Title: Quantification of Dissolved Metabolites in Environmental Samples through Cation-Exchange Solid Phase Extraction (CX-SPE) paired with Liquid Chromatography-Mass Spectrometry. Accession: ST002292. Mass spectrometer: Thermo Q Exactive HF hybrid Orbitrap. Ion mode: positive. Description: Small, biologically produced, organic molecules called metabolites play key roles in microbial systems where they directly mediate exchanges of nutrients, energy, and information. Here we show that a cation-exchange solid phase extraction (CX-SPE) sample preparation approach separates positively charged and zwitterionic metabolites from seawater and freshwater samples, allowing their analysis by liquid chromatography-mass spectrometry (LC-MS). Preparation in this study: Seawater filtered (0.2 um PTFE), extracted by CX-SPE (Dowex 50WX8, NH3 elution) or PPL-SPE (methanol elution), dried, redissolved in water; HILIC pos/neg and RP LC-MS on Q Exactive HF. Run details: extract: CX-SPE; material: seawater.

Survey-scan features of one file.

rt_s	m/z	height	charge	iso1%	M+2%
602	160.133	4.1e4	-	-	-
602	135.048	3.2e4	-	-	-
602	185.092	2.0e4	-	-	-
602	250.128	1.5e4	-	-	-
602	250.178	1.5e4	-	-	-
603	74.080	1.9e4	-	-	-
603	98.080	1.5e4	-	-	-
604	128.057	3.1e4	-	-	-
604	178.034	3.0e4	-	-	-
604	204.124	1.7e4	-	-	-
605	156.052	6.7e4	-	-	-
605	88.096	3.3e4	-	-	-
605	188.092	2.2e4	-	-	-
605	67.030	1.7e4	-	-	-
605	98.097	1.5e4	-	-	-
606	157.170	2.3e4	-	-	-
606	137.071	1.6e4	-	-	-
606	302.306	1.5e4	-	-	-
607	152.029	5.7e4	-	-	-
607	129.041	2.8e4	-	-	-
607	429.198	2.4e4	-	-	-
607	103.956	1.9e4	-	-	-
607	245.150	1.8e4	-	-	-
607	68.050	1.6e4	-	-	-
607	174.124	1.6e4	-	-	-
607	127.062	1.5e4	-	-	-
608	170.118	2.4e4	-	-	-
608	198.149	1.9e4	-	-	-
609	596.187	2.3e4	-	-	-
609	574.205	2.2e4	-	-	-
609	227.223	1.9e4	-	-	-
609	209.103	1.7e4	-	-	-
609	147.040	1.6e4	-	-	-
610	415.132	2.4e4	-	-	-
610	171.074	1.9e4	-	-	-
610	315.301	1.6e4	-	-	-
610	185.129	1.5e4	-	-	-
610	239.026	6.3e4	-	-	-
610	448.691	1.7e4	-	-	-
610	304.176	1.6e4	-	-	-
610	229.199	1.6e4	-	-	-
611	174.011	7.6e4	-	-	-
611	385.099	4.7e4	-	-	-
611	162.076	3.6e4	-	-	-
611	156.102	3.4e4	-	-	-
611	232.129	2.4e4	-	-	-
611	284.161	2.1e4	-	-	-
611	397.974	2.0e4	-	-	-
611	169.097	2.0e4	-	-	-
611	157.134	1.9e4	-	-	-
611	380.174	1.7e4	-	-	-
611	250.178	1.7e4	-	-	-
611	252.137	1.7e4	-	-	-
612	266.173	2.0e4	-	-	-
612	313.997	1.7e4	-	-	-
612	164.107	1.5e4	-	-	-
613	141.955	2.0e4	-	-	-
613	189.124	1.7e4	-	-	-
614	77.039	1.6e4	-	-	-
614	222.113	1.5e4	-	-	-
614	576.193	1.5e4	-	-	-
615	107.050	4.1e4	-	-	-
615	139.098	2.9e4	-	-	-
615	128.071	2.7e4	-	-	-
615	353.043	2.6e4	-	-	-
615	159.113	2.4e4	-	-	-
615	211.293	1.9e4	-	-	-
616	164.092	9.7e4	-	-	-
616	105.045	8.4e4	-	-	-
616	247.166	2.0e4	-	-	-
616	192.124	1.9e4	-	-	-
616	84.081	1.9e4	-	-	-
616	89.108	1.8e4	-	-	-
616	141.077	1.7e4	-	-	-
616	217.107	1.6e4	-	-	-
617	211.071	2.3e4	-	-	-
617	540.231	2.2e4	-	-	-
617	79.042	1.9e4	-	-	-
617	158.096	1.5e4	-	-	-
617	234.135	1.5e4	-	-	-
618	134.081	4.8e4	-	-	-
619	106.053	4.6e4	-	-	-
619	227.219	2.0e4	-	-	-
619	127.062	1.6e4	-	-	-
619	120.056	1.5e4	-	-	-
620	140.057	2.5e4	-	-	-
620	166.086	1.7e4	-	-	-
621	161.092	5.8e4	-	-	-
621	132.077	3.2e4	-	-	-
621	146.081	2.1e4	-	-	-
621	172.072	2.0e4	-	-	-
621	103.956	1.6e4	-	-	-
621	194.104	1.6e4	-	-	-
621	112.040	1.6e4	-	-	-
622	224.100	2.3e4	-	-	-
622	242.223	2.2e4	-	-	-
622	430.023	2.2e4	-	-	-
622	193.053	1.8e4	-	-	-
622	148.112	1.6e4	-	-	-
623	105.045	7.7e4	-	-	-
623	98.080	2.4e4	-	-	-
623	208.119	2.2e4	-	-	-
623	180.113	1.9e4	-	-	-
623	167.129	1.8e4	-	-	-
623	180.109	1.7e4	-	-	-
623	159.031	1.6e4	-	-	-
623	168.077	1.6e4	-	-	-
624	222.134	4.5e4	-	-	-
624	204.124	2.7e4	-	-	-
624	102.034	2.2e4	-	-	-
625	158.056	1.9e4	-	-	-
626	353.207	1.5e4	-	-	-
627	166.975	8.9e4	-	-	-
627	203.139	5.0e4	-	-	-
627	133.063	2.6e4	-	-	-
627	369.101	2.4e4	-	-	-
627	371.092	1.7e4	-	-	-
627	136.076	1.5e4	-	-	-
627	68.050	1.5e4	-	-	-
628	189.087	2.4e4	-	-	-
628	475.705	3.0e4	-	-	-
628	245.114	2.2e4	-	-	-
628	490.710	1.7e4	-	-	-
628	315.301	1.6e4	-	-	-
628	209.154	1.5e4	-	-	-
628	229.199	1.5e4	-	-	-
629	314.018	3.9e4	-	-	-
629	218.139	2.3e4	-	-	-
629	587.249	2.0e4	-	-	-
629	515.988	1.8e4	-	-	-
629	202.180	1.7e4	-	-	-
629	239.149	1.7e4	-	-	-
629	273.147	1.6e4	-	-	-
630	336.326	2.9e4	-	-	-
630	109.102	1.8e4	-	-	-
630	161.096	1.5e4	-	-	-
630	181.170	1.5e4	-	-	-
631	93.034	1.8e4	-	-	-
631	98.985	1.5e4	-	-	-
632	216.124	2.1e4	-	-	-
632	218.103	2.0e4	-	-	-
633	122.072	1.2e5	-	-	-
633	89.072	1.2e5	-	-	-
633	99.092	1.2e5	-	-	-
633	128.118	1.1e5	-	-	-
633	127.087	1.1e5	-	-	-
633	137.082	1.1e5	-	-	-
633	117.066	1.1e5	-	-	-
633	126.066	1.0e5	-	-	-
633	153.114	1.0e5	-	-	-
633	154.097	1.0e5	-	-	-
633	131.082	9.9e4	-	-	-
633	142.098	9.6e4	-	-	-
633	116.082	9.3e4	-	-	-
633	169.108	9.3e4	-	-	-
633	130.134	9.1e4	-	-	-
633	151.098	9.1e4	-	-	-
633	100.087	9.0e4	-	-	-
633	155.093	8.9e4	-	-	-
633	150.103	8.3e4	-	-	-
633	168.113	8.2e4	-	-	-
633	139.098	8.2e4	-	-	-
633	138.103	8.1e4	-	-	-
633	141.074	7.9e4	-	-	-
633	226.122	7.6e4	-	-	-
633	114.067	7.5e4	-	-	-
633	89.035	7.3e4	-	-	-
633	105.045	7.2e4	-	-	-
633	117.103	7.0e4	-	-	-
633	144.077	6.9e4	-	-	-
633	167.093	6.5e4	-	-	-
633	141.077	6.4e4	-	-	-
633	140.118	6.4e4	-	-	-
633	170.093	6.2e4	-	-	-
633	155.129	6.1e4	-	-	-
633	100.051	5.9e4	-	-	-
633	144.113	5.7e4	-	-	-
633	158.093	5.6e4	-	-	-
633	179.093	5.3e4	-	-	-
633	181.109	5.3e4	-	-	-
633	103.051	5.2e4	-	-	-
633	154.134	5.0e4	-	-	-
633	123.067	5.0e4	-	-	-
633	99.067	5.0e4	-	-	-
633	194.104	5.0e4	-	-	-
633	156.113	4.8e4	-	-	-
633	208.119	4.7e4	-	-	-
633	85.040	4.4e4	-	-	-
633	170.129	4.1e4	-	-	-
633	152.118	4.1e4	-	-	-
633	167.129	4.0e4	-	-	-
633	183.124	3.9e4	-	-	-
633	193.109	3.7e4	-	-	-
633	172.108	3.7e4	-	-	-
633	197.140	3.6e4	-	-	-
633	178.058	3.5e4	-	-	-
633	171.088	3.5e4	-	-	-
633	217.119	3.4e4	-	-	-
633	203.103	3.4e4	-	-	-
633	141.102	3.4e4	-	-	-
